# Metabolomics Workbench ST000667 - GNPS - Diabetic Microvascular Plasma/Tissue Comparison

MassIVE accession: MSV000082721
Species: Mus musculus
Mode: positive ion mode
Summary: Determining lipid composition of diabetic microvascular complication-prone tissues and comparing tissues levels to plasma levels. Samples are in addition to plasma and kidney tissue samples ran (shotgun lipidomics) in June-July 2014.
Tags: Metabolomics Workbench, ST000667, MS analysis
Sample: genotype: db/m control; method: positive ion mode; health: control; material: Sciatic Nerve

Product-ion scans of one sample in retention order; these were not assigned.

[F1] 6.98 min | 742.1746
m/z (Th)	Abund (%)
184.072	89
251.249	12
265.272	39
283.281	19
561.538	26
563.544	18
579.534	36
600.534	18
720.592	100

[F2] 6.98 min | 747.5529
m/z (Th)	Abund (%)
86.098	2
124.999	5
184.073	100
185.076	32
604.533	8
605.537	9
606.542	31
745.204	7

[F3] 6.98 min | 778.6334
m/z (Th)	Abund (%)
184.073	36
185.075	9
186.077	10
187.080	2
262.255	5
387.291	5
388.293	6
389.292	3
413.303	4
414.307	6
511.291	3
593.571	5
637.551	99
720.586	100
776.166	2

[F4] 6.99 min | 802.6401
m/z (Th)	Abund (%)
184.073	16
387.286	2
413.306	3
415.318	3
603.530	7
661.556	3
744.586	100

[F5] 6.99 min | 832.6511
m/z (Th)	Abund (%)
184.073	13
774.598	100
832.647	19

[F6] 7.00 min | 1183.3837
m/z (Th)	Abund (%)
289.151	4
781.482	3
831.026	4
937.106	6
937.594	3
993.643	7
994.151	2
1048.537	2
1050.193	6
1087.327	4
1087.356	3
1120.360	26
1120.692	12
1123.717	6
1124.227	3
1139.366	5
1161.641	2
1173.236	7
1177.701	8
1178.036	2
1179.566	3
1183.379	100

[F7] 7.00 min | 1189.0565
m/z (Th)	Abund (%)
289.150	5
614.328	2
937.104	4
993.648	3
1050.187	4
1087.338	6
1120.358	30
1120.691	10
1123.719	4
1139.365	5
1173.256	7
1177.376	3
1177.707	9
1178.047	2
1183.043	3
1183.384	100
1183.715	26
1184.061	3
1189.062	7

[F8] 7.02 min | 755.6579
m/z (Th)	Abund (%)
184.073	2
262.252	22
263.255	14
556.543	2
557.546	12
559.559	2
574.551	8
575.555	44
593.566	4
736.609	2
737.611	100
746.599	5
747.609	3

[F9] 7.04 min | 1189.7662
m/z (Th)	Abund (%)
289.150	6
614.328	3
888.075	3
937.104	3
937.615	6
994.147	5
1050.692	6
1051.187	3
1087.672	4
1088.006	9
1120.695	15
1121.028	37
1121.362	7
1124.226	5
1140.034	6
1173.758	6
1174.264	5
1178.043	5
1178.379	11
1183.717	28
1184.053	100
1184.387	17

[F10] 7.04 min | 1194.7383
m/z (Th)	Abund (%)
289.151	6
588.314	3
614.328	4
887.572	4
902.473	3
937.107	8
993.652	7
1050.191	8
1087.338	8
1087.674	4
1120.361	37
1120.694	13
1123.724	7
1139.365	5
1173.259	10
1177.709	11
1178.042	3
1183.384	100
1183.719	32
1184.048	5
1189.058	11
1194.734	4

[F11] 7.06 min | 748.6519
m/z (Th)	Abund (%)
184.074	24
185.076	8
186.077	3
285.242	2
313.274	88
341.304	3
551.501	100
569.513	23
731.561	5

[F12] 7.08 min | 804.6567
m/z (Th)	Abund (%)
184.073	14
746.603	100
804.653	13

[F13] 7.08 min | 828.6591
m/z (Th)	Abund (%)
184.073	13
770.602	100
810.678	2
828.656	17

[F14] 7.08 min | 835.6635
m/z (Th)	Abund (%)
184.073	32
630.562	1
633.573	2
652.524	3
652.548	2
753.536	2
753.584	2
770.597	5
770.620	3
775.534	2
776.518	1
776.543	5
776.567	1
777.605	2
777.617	2
817.670	2
818.651	3
835.659	100

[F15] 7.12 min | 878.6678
m/z (Th)	Abund (%)
184.073	15
618.622	2
772.608	3
780.669	15
798.679	5
820.618	100
878.664	13

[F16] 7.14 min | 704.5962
m/z (Th)	Abund (%)
266.285	4
267.287	4
279.269	4
280.272	4
313.274	28
314.277	36
315.280	21
339.290	62
340.293	100
341.297	65
364.262	30
365.264	42
366.267	27
390.276	11
391.280	19
392.283	12
463.300	6
464.304	5
561.523	7
562.526	11
563.530	70
686.537	9

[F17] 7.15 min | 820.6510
m/z (Th)	Abund (%)
184.074	16
635.585	3
762.597	100

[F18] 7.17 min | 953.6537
m/z (Th)	Abund (%)
184.074	17
659.598	2
759.634	100
953.661	22

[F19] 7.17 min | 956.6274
m/z (Th)	Abund (%)
184.073	10
762.596	100
956.623	26

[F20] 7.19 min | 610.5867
m/z (Th)	Abund (%)
59.063	22
252.263	2
264.257	3
264.270	7
311.255	6
311.269	3
312.263	15
313.264	10
337.273	9
338.277	16
339.279	9
534.520	3
552.528	3
562.545	3
573.496	4
574.490	4
574.548	5
575.493	49
592.568	26
593.489	2
593.501	8
610.585	100

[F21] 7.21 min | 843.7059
m/z (Th)	Abund (%)
184.073	16
185.077	2
264.270	3
339.286	4
408.384	5
628.598	4
646.612	8
658.583	28
659.582	2
663.626	4
664.600	5
783.496	3
785.601	3
785.651	100
788.614	3
808.661	18
826.672	9
843.697	22

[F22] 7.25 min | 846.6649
m/z (Th)	Abund (%)
184.074	12
788.613	100
846.665	15

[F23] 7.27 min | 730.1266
m/z (Th)	Abund (%)
265.252	2
292.300	5
293.303	5
305.284	2
306.288	3
339.290	95
340.293	100
341.296	3
390.277	45
391.281	46
462.298	5
463.302	7
465.317	2
587.539	4
588.542	49
589.546	3
711.550	6

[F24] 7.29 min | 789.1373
m/z (Th)	Abund (%)
86.098	2
125.000	5
184.074	100
786.080	4

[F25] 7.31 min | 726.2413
m/z (Th)	Abund (%)
298.342	11
339.292	64
550.606	14
550.642	100
550.659	43

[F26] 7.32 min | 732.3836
m/z (Th)	Abund (%)
81.072	5
135.114	6
339.286	33
340.292	85
341.297	100
342.297	60
343.298	8
390.275	17
391.281	40
392.282	54
393.285	31
394.287	14
463.302	10
464.295	9
466.320	13
588.534	8
589.536	13
589.557	17
590.556	81
591.556	65
713.568	23
714.543	6

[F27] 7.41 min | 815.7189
m/z (Th)	Abund (%)
59.063	5
184.074	76
185.077	13
262.253	9
264.269	3
265.271	2
559.564	3
576.573	3
577.573	14
588.570	5
595.588	2
600.571	28
602.585	3
618.582	35
636.590	4
738.626	3
739.627	36
757.637	10
780.635	100
798.647	50
813.015	6

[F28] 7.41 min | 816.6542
m/z (Th)	Abund (%)
184.073	41
185.076	10
186.077	4
262.254	6
263.256	3
578.578	5
589.576	4
600.570	5
601.573	25
603.593	3
618.580	5
619.583	29
631.563	4
637.594	3
675.590	3
739.628	3
740.629	15
758.638	5
780.633	2
781.638	100
798.640	3
799.648	58

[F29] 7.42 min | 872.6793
m/z (Th)	Abund (%)
184.073	13
687.622	3
814.631	100
872.680	22

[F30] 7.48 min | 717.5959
m/z (Th)	Abund (%)
265.253	2
280.300	3
281.302	3
293.284	4
294.288	5
308.296	2
325.274	17
326.277	17
339.289	98
340.293	100
378.277	48
379.280	40
392.292	8
393.295	9
453.316	2
462.298	5
463.300	7
575.539	5
576.543	62
699.550	6
